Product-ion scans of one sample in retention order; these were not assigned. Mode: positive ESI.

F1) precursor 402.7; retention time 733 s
69.1:14 81.2:19 95.2:22 109.2:17 119.1:6 121.2:14 217.4:23 235.4:18 261.4:19 275.5:16 293.5:27 303.5:100 304.5:19 321.5:18 335.6:58 336.6:14 353.6:20 402.7:13

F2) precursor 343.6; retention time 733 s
67.1:39 81.2:100 95.2:80 109.2:73 121.2:38 123.2:42 133.2:33 135.3:42 151.3:31 215.4:91 233.4:79 241.4:33 261.4:37 265.5:93 279.5:30 311.5:35

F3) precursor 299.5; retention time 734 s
57.1:33 69.1:25 81.2:25 83.2:26 93.2:25 95.2:30 109.2:24 121.2:31 133.2:25 147.3:29 203.4:38 221.4:32 249.4:100 267.5:40 285.5:79 299.5:23

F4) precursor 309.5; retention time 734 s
69.1:100 71.2:42 81.2:72 83.2:78 95.2:75 97.2:59 107.2:40 109.2:73 121.2:37 123.2:49 147.3:34 161.3:32 250.5:59 277.5:32 277.5:74 309.5:35

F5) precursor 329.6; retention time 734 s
81.2:59 95.2:61 109.2:61 133.2:31 155.3:61 169.3:100 209.4:42 229.4:52 237.4:42 246.4:47 247.4:39 263.5:59 265.4:89 270.5:35 281.5:59 283.5:70

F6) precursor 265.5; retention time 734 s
67.1:65 81.2:100 83.1:21 93.2:35 95.2:99 107.2:28 109.2:60 111.2:24 121.2:29 133.2:25 135.3:28 146.8:7 149.3:27 215.4:35 233.4:25 265.4:40 265.5:39

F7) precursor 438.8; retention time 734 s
81.2:6 89.1:10 95.2:7 97.2:5 109.2:6 133.2:11 133.2:6 138.3:6 160.2:6 198.3:33 239.4:22 248.5:26 294.5:11 308.6:70 309.6:10 378.7:22 379.7:4 389.6:7 392.7:100 393.7:21 420.7:15 421.7:4 421.7:3 438.7:3 438.7:6 438.8:27

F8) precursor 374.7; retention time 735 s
69.1:35 81.2:31 83.2:19 93.2:19 95.2:36 97.2:18 107.2:22 109.2:30 119.2:21 121.2:26 133.2:21 139.2:13 173.5:24 231.4:19 243.4:100 249.5:21 313.6:31

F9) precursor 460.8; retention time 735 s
81.2:16 93.2:9 95.2:13 107.2:12 109.2:14 119.2:9 123.2:9 133.2:9 149.2:9 173.5:11 180.3:9 182.2:6 277.5:15 309.5:8 369.6:8 383.6:20 393.7:9 411.6:9 411.7:6 429.7:11 429.7:8 443.7:6 443.7:8 460.7:7 460.7:15 460.8:100 460.8:12 460.9:13

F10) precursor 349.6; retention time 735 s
81.2:16 95.2:21 107.2:13 109.2:13 115.2:11 119.2:14 121.2:13 133.2:13 159.3:12 275.5:27 289.5:12 299.5:12 317.5:16 317.5:41 349.5:13 349.6:100 349.6:36

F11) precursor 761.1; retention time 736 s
89.9:4 102.0:5 107.2:9 109.2:7 114.0:6 119.1:6 124.1:6 131.2:7 136.1:7 137.2:14 141.2:8 143.3:7 148.0:7 155.2:8 157.2:9 159.3:10 167.2:8 173.3:8 173.5:100 175.0:9 193.3:8 197.3:8 202.2:9 223.4:10 227.3:9 281.4:8 315.8:10 354.5:10 452.9:10 590.6:9 694.0:12 761.1:37

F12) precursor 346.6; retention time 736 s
81.2:4 85.1:2 95.2:6 109.2:5 111.2:12 121.2:3 191.4:4 201.4:4 209.4:22 219.4:4 237.4:15 247.4:5 265.4:24 283.5:100 284.5:14 297.5:19 298.5:4

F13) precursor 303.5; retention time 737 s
105.2:11 117.2:10 119.2:11 131.2:16 143.2:16 145.2:20 145.2:13 147.2:35 159.2:38 161.3:15 173.3:20 187.3:10 225.4:10 243.4:33 271.4:100 303.5:39

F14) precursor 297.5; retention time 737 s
67.1:22 81.2:32 83.2:19 85.1:7 93.2:24 95.2:41 107.2:26 109.2:30 111.2:65 121.2:31 135.3:23 209.4:64 219.4:23 237.4:43 247.4:40 265.4:100 283.5:57

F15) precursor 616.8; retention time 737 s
99.2:2 175.2:3 197.2:2 251.3:43 252.3:5 263.3:10 291.4:100 292.4:16 332.4:2 349.5:20 350.5:5 599.8:8 600.8:3

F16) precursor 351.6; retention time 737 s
81.2:24 95.2:9 109.2:27 109.2:5 123.2:5 123.2:6 151.2:6 163.2:17 177.3:20 259.4:27 287.4:72 288.5:12 319.5:100 319.5:6 320.5:16 351.6:77 351.6:12

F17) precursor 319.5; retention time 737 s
81.2:14 95.2:10 107.2:8 109.2:12 123.2:3 135.2:8 161.2:12 163.2:12 177.3:12 189.3:10 219.3:5 231.4:100 232.4:8 259.4:17 279.4:17 287.4:58 319.5:36 319.5:14

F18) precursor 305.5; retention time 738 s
95.2:4 105.2:6 107.2:6 119.2:7 131.2:5 133.2:9 145.2:7 147.2:5 157.3:5 161.3:31 227.4:5 245.4:16 255.4:6 273.5:100 274.5:7 305.5:5

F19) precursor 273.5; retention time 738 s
91.1:13 95.2:12 105.2:20 107.2:16 119.2:26 131.2:12 133.2:13 133.2:28 143.2:13 145.2:21 147.2:14 157.3:13 161.3:72 175.3:11 245.4:30 273.5:100

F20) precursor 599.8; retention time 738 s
99.2:3 117.2:2 175.2:4 197.2:2 251.3:84 252.3:11 263.3:12 291.4:100 292.4:17 349.5:14 350.5:3 599.9:3

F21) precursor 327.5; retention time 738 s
69.1:13 81.2:16 83.2:11 95.2:14 97.2:11 107.2:12 109.2:18 121.2:11 123.2:10 125.2:11 259.5:11 277.5:55 295.5:18 309.5:17 327.5:100 327.6:11 327.7:9

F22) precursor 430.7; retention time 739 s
81.2:15 95.2:19 109.2:18 121.2:12 133.2:11 149.3:12 303.5:50 313.5:16 321.6:12 331.6:71 332.6:16 349.6:100 350.6:17 363.6:52 364.6:12 381.6:55 395.7:11 413.7:6 430.7:9 430.7:6

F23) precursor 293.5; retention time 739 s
57.1:93 67.1:20 69.1:13 81.2:29 95.2:31 107.2:13 109.2:25 121.2:14 177.3:16 234.4:20 261.4:100 261.4:14 275.5:16 293.5:38 293.5:30 293.5:13

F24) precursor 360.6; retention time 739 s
67.1:19 81.2:27 95.2:33 109.2:21 121.2:19 133.2:16 135.3:21 215.4:37 233.4:40 251.4:18 261.4:23 265.5:100 266.5:18 279.5:28 297.5:27 311.5:39

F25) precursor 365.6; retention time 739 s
81.2:4 95.2:5 107.2:3 109.2:4 119.2:3 121.2:3 133.2:3 173.5:4 273.5:4 315.5:3 315.5:3 333.5:6 333.6:3 365.5:3 365.6:100 365.6:25

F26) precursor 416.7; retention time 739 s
81.2:9 95.2:14 109.2:13 161.3:14 179.3:11 193.3:9 243.4:15 289.5:24 307.5:47 317.5:99 318.5:18 335.6:100 336.6:19 349.6:46 367.6:22 385.6:13 399.7:8 416.7:7 416.8:9

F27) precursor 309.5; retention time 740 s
67.1:20 69.1:20 81.2:30 83.2:16 93.2:18 95.2:26 107.2:19 109.2:22 119.2:15 121.2:20 151.3:16 165.3:23 250.5:27 277.5:19 277.5:100 309.5:44

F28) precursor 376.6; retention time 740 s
81.2:27 83.2:37 85.1:30 93.2:25 97.2:54 107.2:34 121.2:27 125.2:67 139.2:20 189.3:64 197.3:11 203.3:82 204.3:46 205.3:32 275.5:100 293.5:62 307.5:44 325.6:26

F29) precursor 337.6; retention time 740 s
67.1:25 71.1:19 71.2:29 95.2:19 99.1:18 99.2:87 107.2:26 121.2:23 133.2:18 135.2:25 139.2:100 140.2:6 161.3:42 163.2:21 163.3:21 197.3:38 273.5:62 305.5:62 319.5:34 337.6:45

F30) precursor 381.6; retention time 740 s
81.2:3 95.2:4 107.2:4 109.2:4 121.2:4 133.2:3 135.3:5 155.3:7 173.5:3 251.4:6 262.5:3 283.5:7 331.6:4 349.6:3 381.6:100 381.6:14

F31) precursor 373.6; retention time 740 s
69.1:9 81.2:11 93.2:9 95.2:17 109.2:13 123.2:9 133.2:10 147.3:10 265.5:11 279.5:14 293.5:12 307.5:10 324.5:9 325.6:11 373.6:100 373.6:24 373.7:24

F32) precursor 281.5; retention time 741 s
57.1:10 67.1:11 69.1:8 81.1:2 81.2:15 93.2:10 95.2:19 107.2:11 109.2:12 123.2:9 137.2:11 151.3:15 165.3:10 235.4:19 249.4:36 263.5:100 281.5:24

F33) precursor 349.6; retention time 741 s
81.2:5 89.1:4 95.2:4 107.2:4 109.2:5 121.2:4 133.2:3 145.2:3 147.3:3 173.5:5 273.5:4 289.5:3 317.5:6 318.5:12 349.6:100 349.6:4

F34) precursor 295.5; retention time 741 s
57.1:14 67.1:14 69.1:16 81.2:24 93.2:14 95.2:23 107.2:21 109.2:19 119.2:16 133.2:13 137.2:15 217.4:15 235.4:24 263.5:100 277.5:25 295.5:39

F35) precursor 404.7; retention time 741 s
71.2:28 95.2:32 107.2:29 109.2:32 119.2:21 121.2:30 123.2:26 125.2:35 141.2:25 149.2:14 149.3:22 203.3:36 213.3:100 245.4:30 363.6:47 373.6:25 386.7:25 387.7:17 404.6:51 404.7:44

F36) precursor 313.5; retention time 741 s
69.1:5 81.2:5 83.2:5 95.2:6 109.2:4 147.3:5 151.3:5 165.3:5 217.4:8 227.4:5 235.4:20 245.4:7 263.5:100 264.5:9 281.5:14 299.5:5

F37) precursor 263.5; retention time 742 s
81.2:24 93.2:22 95.2:22 107.2:21 109.2:23 119.2:15 121.2:17 151.2:12 165.3:16 204.4:16 207.3:23 217.4:21 222.4:94 235.4:44 245.4:20 263.4:68 263.5:100

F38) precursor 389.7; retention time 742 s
67.1:66 71.1:49 81.2:100 83.2:41 95.2:91 109.2:88 123.2:41 137.2:39 155.3:69 173.3:61 187.3:89 241.4:50 277.5:45 293.5:58 349.6:55 389.6:66 389.7:94 389.8:20

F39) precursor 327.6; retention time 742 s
69.1:14 81.2:19 83.2:13 95.2:15 109.2:14 119.2:11 121.2:13 123.2:13 135.3:13 153.3:12 249.5:12 259.5:15 277.5:100 295.5:13 309.5:20 327.5:32 327.7:6

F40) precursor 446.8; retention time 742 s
81.2:38 95.2:39 107.2:36 109.2:46 121.2:32 167.3:34 173.5:29 181.3:30 191.3:30 223.4:47 227.4:49 241.4:84 255.4:48 333.5:34 347.6:47 365.6:100 379.7:41 397.7:67 415.7:19 429.7:19 446.7:30 446.7:26 446.7:23

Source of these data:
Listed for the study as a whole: Synechococcus, environmental samples
Instrument: Orbitrap ID-X
Extract: PPL solid-phase extraction
Method: Orbitrap ID-X, positive mode, MS2
Data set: DOM Interlab-LCMS 2021 - lab13
